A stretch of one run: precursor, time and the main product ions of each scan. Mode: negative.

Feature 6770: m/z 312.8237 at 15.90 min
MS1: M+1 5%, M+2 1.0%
126.9047 999
126.9709 10
172.0187 11
173.9981 16
185.0498 11
199.0300 28
227.0613 25
229.0414 15
255.2336 21
271.0515 118
272.0544 12

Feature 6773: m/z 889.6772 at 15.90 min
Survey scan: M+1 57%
113.0251 73
647.6190 63
648.6145 55
649.6290 54
699.5666 99
700.5627 46
741.6104 93
798.6546 69
800.6562 48
817.6555 57
827.6851 72
828.6887 999
829.6929 709
830.6989 158
831.6590 281
832.6575 296
833.6607 176
889.6765 982

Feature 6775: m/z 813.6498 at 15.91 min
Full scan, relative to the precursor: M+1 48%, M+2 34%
152.9954 103
281.2461 59
283.2635 81
395.3884 126
417.2421 83
419.2583 173
420.2628 52
437.2664 71
445.2706 54
447.2885 62
503.3513 75
531.3842 187
532.3886 84
549.3945 62
632.5985 76
633.6045 47
729.5450 60
813.6440 999

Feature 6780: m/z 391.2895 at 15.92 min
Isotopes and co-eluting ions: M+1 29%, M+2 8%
113.0712 24
126.9037 24
152.9965 93
173.0113 70
175.1118 24
181.0052 29
192.0302 30
225.0548 29
237.9849 23
255.2329 999
256.2374 235
257.2400 27
313.2569 85
314.2572 26
331.2693 190
333.2671 26
335.2966 38
349.3527 51

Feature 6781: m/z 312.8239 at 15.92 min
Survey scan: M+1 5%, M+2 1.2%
126.9046 999
126.9810 11
172.0194 12
199.0303 24
227.0620 37
229.0412 20
255.2331 13
271.0516 133
272.0556 17

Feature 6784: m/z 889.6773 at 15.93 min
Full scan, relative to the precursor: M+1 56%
283.2638 44
648.6296 99
699.5591 69
700.5702 53
741.6085 41
742.6141 59
798.6559 75
799.6527 52
800.6666 90
827.6841 135
828.6883 999
829.6932 718
830.7037 210
831.6604 355
832.6645 325
833.6615 144
853.7025 40
889.6755 971

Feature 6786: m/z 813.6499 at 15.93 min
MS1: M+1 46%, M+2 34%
152.9957 139
281.2489 64
283.2645 144
393.3751 57
395.3904 113
417.2434 108
419.2578 218
420.2609 65
437.2681 100
447.2906 80
503.3514 84
531.3846 191
532.3876 57
549.3936 51
632.6029 75
633.6014 57
729.5471 82
813.6459 999

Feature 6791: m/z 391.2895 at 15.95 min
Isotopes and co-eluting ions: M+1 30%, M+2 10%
152.9943 43
153.9972 33
217.0023 42
255.2077 35
255.2321 999
256.2380 159
257.2525 29
262.9741 29
268.9660 31
305.2606 40
314.3045 30
325.9873 36
331.2673 242
332.2484 32
332.2742 64
333.2053 31
349.3482 86
353.3124 29

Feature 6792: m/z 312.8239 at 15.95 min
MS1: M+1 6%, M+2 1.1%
126.9046 999
126.9812 13
173.9978 14
199.0306 32
227.0615 33
229.0406 24
255.2335 10
271.0517 144
272.0525 11

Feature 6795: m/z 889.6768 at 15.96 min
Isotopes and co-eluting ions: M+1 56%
648.6241 49
699.5571 74
741.6075 65
742.6056 70
798.6440 54
800.6628 62
816.6446 45
817.6744 44
826.6707 63
827.6826 80
828.6864 913
829.6924 667
830.6932 162
831.6634 363
832.6195 44
832.6697 357
833.6619 130
889.6754 999

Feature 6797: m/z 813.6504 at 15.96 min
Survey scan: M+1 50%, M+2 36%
152.9955 140
281.2497 127
283.2643 142
311.2954 47
395.3909 128
417.2414 95
419.2582 260
437.2688 118
445.2716 46
447.2882 100
503.3509 75
531.3820 243
532.3828 81
549.3938 87
632.6019 105
633.6028 72
729.5508 116
813.6417 999

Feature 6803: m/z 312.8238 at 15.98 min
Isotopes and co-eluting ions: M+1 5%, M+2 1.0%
126.9047 999
126.9808 10
172.0195 12
173.9985 10
199.0304 25
227.0619 29
229.0405 17
255.2324 17
271.0516 115

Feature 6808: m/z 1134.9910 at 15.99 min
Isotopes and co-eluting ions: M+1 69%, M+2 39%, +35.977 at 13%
113.0242 108
283.2641 378
303.2325 97
780.6351 217
792.6757 298
793.6788 132
794.6527 249
795.6587 139
798.6510 158
799.6503 125
808.6662 93
810.6831 101
812.6643 304
813.6691 160
1076.9482 501
1077.9517 383
1078.9532 101
1134.9871 999

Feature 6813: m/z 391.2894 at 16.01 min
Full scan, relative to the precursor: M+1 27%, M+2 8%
96.9591 26
152.9974 64
158.0287 23
177.0301 29
211.0609 21
217.0028 47
248.9961 33
255.2328 999
256.2364 219
257.2422 29
266.0999 23
293.2812 22
311.1676 53
313.2596 107
331.2666 199
332.1027 23
332.2659 30
349.3526 21

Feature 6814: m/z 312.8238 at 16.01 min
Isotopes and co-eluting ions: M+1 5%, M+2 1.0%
126.9046 999
126.9812 10
172.0189 15
173.9989 12
199.0298 32
227.0619 36
229.0402 18
255.2335 20
271.0513 126
272.0541 12

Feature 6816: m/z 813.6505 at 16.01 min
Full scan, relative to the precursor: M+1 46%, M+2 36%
152.9961 149
281.2484 88
283.2640 131
393.3736 54
395.3907 125
396.3942 55
417.2403 76
419.2588 211
437.2686 76
447.2876 64
503.3531 65
531.3831 198
532.3899 63
549.3914 81
632.5999 118
633.6062 64
729.5432 70
813.6445 999

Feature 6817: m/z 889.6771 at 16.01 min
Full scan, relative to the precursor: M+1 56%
647.6194 43
648.6250 79
699.5641 91
741.6110 181
799.6609 39
808.6043 45
812.6632 52
818.5812 42
826.6810 48
827.6732 71
828.6905 999
829.6918 560
830.6962 176
831.6615 552
832.6645 391
832.8180 44
833.6612 281
889.6752 854

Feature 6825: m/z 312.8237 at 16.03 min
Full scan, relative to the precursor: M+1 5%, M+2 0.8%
126.9046 999
126.9786 21
173.9987 16
185.0523 12
199.0315 32
227.0619 33
229.0396 17
255.2338 16
271.0515 140
272.0548 18

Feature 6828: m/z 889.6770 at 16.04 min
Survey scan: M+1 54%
113.0236 35
528.6943 45
648.6238 79
699.5536 69
700.5647 40
741.6106 87
800.6656 57
826.6836 63
827.6902 134
828.6876 999
828.8411 39
829.6948 485
830.6995 177
831.6600 509
832.6635 347
832.8250 38
833.6653 165
889.6759 891

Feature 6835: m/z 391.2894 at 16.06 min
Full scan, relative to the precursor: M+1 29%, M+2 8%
100.9337 72
116.9261 44
126.0268 37
134.8976 32
152.9940 38
156.0057 37
217.0033 90
230.9559 38
253.0568 32
255.2333 999
256.2367 419
257.2402 36
270.9873 33
313.2566 182
331.2696 257
332.2692 38
333.2776 38
349.3478 41

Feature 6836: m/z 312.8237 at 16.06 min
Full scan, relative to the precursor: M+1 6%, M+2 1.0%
126.9046 999
199.0308 32
227.0619 29
229.0402 20
255.2324 18
271.0515 109
272.0531 12

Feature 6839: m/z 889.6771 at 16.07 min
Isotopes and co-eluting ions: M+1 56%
648.6273 94
649.6253 41
699.5650 55
741.6113 114
798.6490 45
799.6567 50
800.6570 58
817.6850 46
818.5737 70
826.6744 48
827.6828 168
828.6880 999
829.6936 573
830.6965 143
831.6603 580
832.6676 378
833.6643 102
889.6766 895

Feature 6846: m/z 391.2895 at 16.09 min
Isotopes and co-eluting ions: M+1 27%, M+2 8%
78.9585 44
100.9350 38
111.0437 36
126.9037 38
152.9963 62
238.9871 35
255.2322 999
256.2358 159
257.2404 73
270.9674 39
295.2483 35
305.2235 33
313.2565 89
330.2488 37
331.2696 176
333.2693 38
349.3484 52
352.3267 35

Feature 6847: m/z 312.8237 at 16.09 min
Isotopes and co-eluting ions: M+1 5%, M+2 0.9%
126.9047 999
126.9813 11
173.9984 13
199.0316 29
227.0615 31
229.0409 15
255.2326 12
271.0518 109

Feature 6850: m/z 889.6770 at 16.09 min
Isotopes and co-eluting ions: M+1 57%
648.6219 54
649.6263 76
699.5610 91
700.5636 41
741.6171 83
817.6861 33
818.5675 31
827.6816 76
828.6901 999
829.6949 505
830.7075 185
831.4004 31
831.6567 401
832.6692 315
832.8057 40
833.5858 43
833.6544 111
889.6738 808

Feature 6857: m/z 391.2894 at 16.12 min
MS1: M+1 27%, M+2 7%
90.9536 27
100.9346 50
152.9962 99
161.9730 25
187.9538 28
217.0021 35
239.9654 31
241.1327 27
255.2327 999
256.2358 174
304.0478 25
312.1741 37
313.2576 44
314.2649 47
331.2688 137
332.2714 98
333.2661 29
349.3464 90

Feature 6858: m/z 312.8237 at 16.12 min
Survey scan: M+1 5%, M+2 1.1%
126.9047 999
172.0199 10
173.9986 17
199.0304 34
211.0303 11
227.0617 34
229.0398 17
255.2336 24
271.0517 137
272.0557 10

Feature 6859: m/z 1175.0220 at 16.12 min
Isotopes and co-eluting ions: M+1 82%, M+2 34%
365.3422 52
383.3546 47
780.6352 94
781.6426 63
798.6492 89
806.6521 161
807.6594 128
808.6711 300
809.6742 172
810.6863 43
824.6654 172
825.6692 128
826.6795 278
827.6822 163
1102.9219 124
1103.9224 90
1118.9977 134
1175.0217 999

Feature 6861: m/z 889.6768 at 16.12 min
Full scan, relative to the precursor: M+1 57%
648.6320 47
699.5631 70
700.5632 67
701.5670 42
741.6082 113
798.6470 43
800.6582 41
807.5951 31
811.6249 32
827.6865 53
828.6895 999
828.8631 37
829.6957 457
830.6993 137
831.6603 463
832.6691 355
833.6624 140
889.6773 643

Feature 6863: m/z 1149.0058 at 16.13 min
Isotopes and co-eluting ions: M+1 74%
113.0245 38
339.3272 50
367.3589 75
618.5864 78
646.6154 40
780.6385 318
781.6404 177
782.6441 46
798.6489 337
799.6507 153
800.6610 83
808.6688 252
809.6753 214
810.6809 53
826.6781 323
827.6816 182
828.6880 44
1149.0051 999
